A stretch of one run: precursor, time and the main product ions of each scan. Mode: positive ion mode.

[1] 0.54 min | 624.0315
• mz: 540.005, int: 10
• mz: 622.029, int: 100

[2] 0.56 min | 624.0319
• mz: 477.987, int: 5
• mz: 540.005, int: 13
• mz: 558.014, int: 5
• mz: 622.028, int: 100

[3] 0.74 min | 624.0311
• mz: 393.969, int: 4
• mz: 477.987, int: 4
• mz: 540.004, int: 13
• mz: 558.014, int: 4
• mz: 622.028, int: 100

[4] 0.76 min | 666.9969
• mz: 477.985, int: 5
• mz: 540.004, int: 11
• mz: 558.017, int: 8
• mz: 602.022, int: 4
• mz: 622.026, int: 100
• mz: 623.030, int: 13
• mz: 624.034, int: 4

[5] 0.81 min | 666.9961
• mz: 540.003, int: 12
• mz: 622.026, int: 100
• mz: 623.027, int: 16

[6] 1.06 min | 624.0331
• mz: 477.988, int: 4
• mz: 540.004, int: 10
• mz: 622.028, int: 100

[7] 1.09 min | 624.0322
• mz: 477.988, int: 4
• mz: 540.005, int: 13
• mz: 622.029, int: 100

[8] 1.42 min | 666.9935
• mz: 285.957, int: 7
• mz: 334.949, int: 5
• mz: 393.971, int: 12
• mz: 425.954, int: 5
• mz: 440.046, int: 5
• mz: 477.980, int: 13
• mz: 500.066, int: 6
• mz: 527.006, int: 5
• mz: 540.009, int: 15
• mz: 558.017, int: 8
• mz: 563.800, int: 6
• mz: 566.044, int: 7
• mz: 589.609, int: 6
• mz: 603.006, int: 8
• mz: 622.028, int: 100
• mz: 623.031, int: 31
• mz: 623.126, int: 8
• mz: 624.028, int: 10

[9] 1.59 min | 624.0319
• mz: 477.988, int: 5
• mz: 540.004, int: 11
• mz: 622.029, int: 100

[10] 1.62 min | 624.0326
• mz: 477.988, int: 5
• mz: 540.004, int: 11
• mz: 622.029, int: 100

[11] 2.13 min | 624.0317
• mz: 475.992, int: 4
• mz: 477.988, int: 6
• mz: 540.004, int: 12
• mz: 622.029, int: 100

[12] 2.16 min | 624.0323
• mz: 477.987, int: 6
• mz: 540.005, int: 12
• mz: 558.015, int: 4
• mz: 622.029, int: 100

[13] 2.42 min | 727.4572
• mz: 146.090, int: 6
• mz: 147.107, int: 7
• mz: 177.109, int: 5
• mz: 199.086, int: 6
• mz: 203.021, int: 6
• mz: 298.149, int: 5
• mz: 309.242, int: 6
• mz: 322.816, int: 6
• mz: 347.207, int: 5
• mz: 411.257, int: 5
• mz: 443.167, int: 6
• mz: 447.752, int: 6
• mz: 505.000, int: 6
• mz: 531.965, int: 6
• mz: 608.898, int: 6
• mz: 623.578, int: 5
• mz: 725.603, int: 7
• mz: 727.458, int: 100

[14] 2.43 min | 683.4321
• mz: 98.067, int: 6
• mz: 107.086, int: 5
• mz: 196.069, int: 6
• mz: 210.960, int: 5
• mz: 239.144, int: 5
• mz: 241.925, int: 5
• mz: 301.153, int: 5
• mz: 302.171, int: 5
• mz: 315.191, int: 5
• mz: 334.164, int: 5
• mz: 337.158, int: 5
• mz: 357.204, int: 5
• mz: 391.183, int: 6
• mz: 460.400, int: 5
• mz: 518.340, int: 7
• mz: 641.973, int: 5
• mz: 681.330, int: 5
• mz: 683.432, int: 100

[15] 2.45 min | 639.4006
• mz: 123.081, int: 6
• mz: 133.086, int: 5
• mz: 142.054, int: 5
• mz: 154.043, int: 6
• mz: 163.034, int: 6
• mz: 165.122, int: 5
• mz: 221.131, int: 5
• mz: 269.122, int: 5
• mz: 281.012, int: 6
• mz: 311.157, int: 6
• mz: 327.221, int: 5
• mz: 335.118, int: 5
• mz: 343.068, int: 5
• mz: 357.957, int: 5
• mz: 496.974, int: 7
• mz: 539.649, int: 6
• mz: 580.360, int: 6
• mz: 639.401, int: 100

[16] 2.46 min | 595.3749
• mz: 121.063, int: 5
• mz: 124.080, int: 5
• mz: 133.063, int: 4
• mz: 143.958, int: 5
• mz: 177.110, int: 5
• mz: 208.132, int: 5
• mz: 233.908, int: 5
• mz: 274.160, int: 5
• mz: 330.773, int: 4
• mz: 357.160, int: 6
• mz: 415.196, int: 5
• mz: 446.278, int: 5
• mz: 509.266, int: 8
• mz: 509.670, int: 5
• mz: 534.402, int: 5
• mz: 572.604, int: 5
• mz: 593.100, int: 6
• mz: 595.375, int: 100

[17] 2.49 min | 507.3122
• mz: 63.957, int: 7
• mz: 131.002, int: 8
• mz: 136.875, int: 7
• mz: 168.007, int: 9
• mz: 177.001, int: 8
• mz: 213.993, int: 8
• mz: 221.034, int: 11
• mz: 232.072, int: 13
• mz: 233.079, int: 8
• mz: 253.011, int: 7
• mz: 259.118, int: 8
• mz: 278.927, int: 9
• mz: 302.138, int: 8
• mz: 308.966, int: 8
• mz: 419.118, int: 10
• mz: 437.137, int: 8
• mz: 460.151, int: 12
• mz: 507.313, int: 100

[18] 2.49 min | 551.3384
• mz: 149.011, int: 14
• mz: 156.972, int: 14
• mz: 168.059, int: 13
• mz: 175.125, int: 13
• mz: 207.114, int: 16
• mz: 250.988, int: 14
• mz: 315.177, int: 13
• mz: 323.253, int: 13
• mz: 327.189, int: 13
• mz: 339.172, int: 13
• mz: 384.669, int: 15
• mz: 385.312, int: 14
• mz: 391.879, int: 14
• mz: 438.800, int: 13
• mz: 455.974, int: 13
• mz: 532.705, int: 15
• mz: 548.874, int: 15
• mz: 551.335, int: 100

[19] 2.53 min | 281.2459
• mz: 91.057, int: 5
• mz: 107.088, int: 5
• mz: 109.100, int: 5
• mz: 121.028, int: 7
• mz: 121.075, int: 5
• mz: 125.095, int: 6
• mz: 135.116, int: 12
• mz: 149.022, int: 100
• mz: 150.026, int: 20
• mz: 151.105, int: 5
• mz: 163.152, int: 5
• mz: 192.867, int: 6
• mz: 199.869, int: 10
• mz: 208.888, int: 7
• mz: 218.877, int: 5
• mz: 223.147, int: 5
• mz: 236.874, int: 5
• mz: 247.243, int: 9

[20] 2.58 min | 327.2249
• mz: 109.099, int: 14
• mz: 115.966, int: 12
• mz: 118.968, int: 13
• mz: 134.954, int: 12
• mz: 169.102, int: 12
• mz: 186.099, int: 11
• mz: 186.220, int: 11
• mz: 202.867, int: 16
• mz: 210.883, int: 22
• mz: 215.886, int: 36
• mz: 220.882, int: 34
• mz: 230.874, int: 24
• mz: 233.898, int: 24
• mz: 238.870, int: 19
• mz: 251.907, int: 14
• mz: 261.891, int: 23
• mz: 296.107, int: 13
• mz: 327.223, int: 100

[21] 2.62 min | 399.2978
• mz: 115.960, int: 29
• mz: 117.956, int: 19
• mz: 126.967, int: 11
• mz: 131.972, int: 12
• mz: 136.950, int: 13
• mz: 159.964, int: 15
• mz: 173.002, int: 14
• mz: 176.977, int: 16
• mz: 187.055, int: 9
• mz: 189.026, int: 10
• mz: 193.117, int: 14
• mz: 223.097, int: 10
• mz: 228.912, int: 9
• mz: 332.987, int: 10
• mz: 351.948, int: 10
• mz: 373.958, int: 14
• mz: 395.951, int: 12
• mz: 399.296, int: 100

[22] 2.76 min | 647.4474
• mz: 133.082, int: 8
• mz: 177.107, int: 8
• mz: 189.066, int: 5
• mz: 192.995, int: 5
• mz: 201.024, int: 5
• mz: 204.076, int: 6
• mz: 215.194, int: 7
• mz: 243.221, int: 5
• mz: 283.267, int: 5
• mz: 285.157, int: 5
• mz: 310.145, int: 6
• mz: 336.981, int: 5
• mz: 386.727, int: 5
• mz: 446.710, int: 5
• mz: 520.854, int: 5
• mz: 532.771, int: 5
• mz: 643.730, int: 5
• mz: 647.448, int: 100

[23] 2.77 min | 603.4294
• mz: 164.985, int: 14
• mz: 178.995, int: 36
• mz: 179.995, int: 9
• mz: 180.977, int: 12
• mz: 194.990, int: 24
• mz: 196.975, int: 13
• mz: 197.009, int: 25
• mz: 198.991, int: 11
• mz: 210.987, int: 9
• mz: 214.980, int: 11
• mz: 228.998, int: 20
• mz: 229.992, int: 10
• mz: 249.076, int: 12
• mz: 267.083, int: 9
• mz: 283.079, int: 9
• mz: 301.133, int: 13
• mz: 601.470, int: 21
• mz: 603.428, int: 100

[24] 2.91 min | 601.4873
• mz: 164.984, int: 57
• mz: 179.001, int: 100
• mz: 180.002, int: 36
• mz: 180.982, int: 44
• mz: 194.998, int: 54
• mz: 196.000, int: 39
• mz: 197.011, int: 82
• mz: 198.015, int: 28
• mz: 198.993, int: 53
• mz: 200.991, int: 38
• mz: 210.990, int: 34
• mz: 229.001, int: 84
• mz: 249.084, int: 49
• mz: 263.096, int: 35
• mz: 267.088, int: 37
• mz: 281.100, int: 53
• mz: 599.747, int: 35
• mz: 601.486, int: 91

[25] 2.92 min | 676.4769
• mz: 133.085, int: 30
• mz: 151.084, int: 10
• mz: 159.099, int: 10
• mz: 177.113, int: 14
• mz: 203.113, int: 10
• mz: 227.119, int: 10
• mz: 243.193, int: 10
• mz: 250.186, int: 11
• mz: 293.172, int: 11
• mz: 503.322, int: 10
• mz: 600.481, int: 11
• mz: 615.469, int: 10
• mz: 621.426, int: 17
• mz: 630.073, int: 11
• mz: 643.480, int: 10
• mz: 673.776, int: 16
• mz: 674.235, int: 11
• mz: 676.478, int: 100

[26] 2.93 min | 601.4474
• mz: 117.084, int: 27
• mz: 164.976, int: 24
• mz: 178.990, int: 100
• mz: 180.975, int: 42
• mz: 194.983, int: 37
• mz: 195.984, int: 27
• mz: 196.964, int: 24
• mz: 196.998, int: 41
• mz: 198.975, int: 25
• mz: 210.977, int: 26
• mz: 211.978, int: 25
• mz: 212.996, int: 42
• mz: 214.975, int: 39
• mz: 228.985, int: 29
• mz: 246.996, int: 25
• mz: 263.077, int: 26
• mz: 599.365, int: 27
• mz: 601.440, int: 93

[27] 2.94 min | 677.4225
• mz: 133.076, int: 29
• mz: 141.153, int: 17
• mz: 147.097, int: 16
• mz: 166.076, int: 12
• mz: 175.118, int: 11
• mz: 177.101, int: 22
• mz: 193.107, int: 15
• mz: 205.125, int: 12
• mz: 253.130, int: 12
• mz: 344.761, int: 11
• mz: 365.340, int: 12
• mz: 396.221, int: 13
• mz: 511.302, int: 12
• mz: 633.382, int: 11
• mz: 661.968, int: 12
• mz: 675.433, int: 50
• mz: 675.522, int: 12
• mz: 677.424, int: 100

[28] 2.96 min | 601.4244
• mz: 164.970, int: 25
• mz: 178.983, int: 48
• mz: 180.964, int: 49
• mz: 194.978, int: 100
• mz: 196.991, int: 35
• mz: 199.190, int: 23
• mz: 210.967, int: 24
• mz: 212.986, int: 43
• mz: 214.968, int: 21
• mz: 216.958, int: 24
• mz: 228.978, int: 42
• mz: 229.983, int: 23
• mz: 249.052, int: 30
• mz: 263.075, int: 26
• mz: 267.064, int: 46
• mz: 268.067, int: 24
• mz: 301.059, int: 21
• mz: 431.231, int: 30

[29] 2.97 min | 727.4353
• mz: 103.064, int: 7
• mz: 117.079, int: 6
• mz: 133.074, int: 12
• mz: 144.063, int: 5
• mz: 199.187, int: 7
• mz: 232.107, int: 5
• mz: 242.162, int: 5
• mz: 301.184, int: 5
• mz: 374.183, int: 8
• mz: 399.231, int: 6
• mz: 401.221, int: 5
• mz: 503.270, int: 7
• mz: 658.701, int: 5
• mz: 685.365, int: 12
• mz: 685.372, int: 7
• mz: 724.494, int: 6
• mz: 725.474, int: 7
• mz: 727.437, int: 100

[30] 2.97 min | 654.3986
• mz: 146.025, int: 10
• mz: 147.086, int: 14
• mz: 177.096, int: 18
• mz: 231.786, int: 10
• mz: 238.124, int: 10
• mz: 250.079, int: 11
• mz: 257.223, int: 10
• mz: 259.124, int: 10
• mz: 259.204, int: 16
• mz: 264.178, int: 12
• mz: 265.116, int: 11
• mz: 422.734, int: 10
• mz: 503.261, int: 11
• mz: 555.327, int: 11
• mz: 557.399, int: 11
• mz: 630.388, int: 14
• mz: 652.711, int: 15
• mz: 654.394, int: 100

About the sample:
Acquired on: maXis
Method: aqueous extract, maXis
Run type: blank
Study: Human dataset
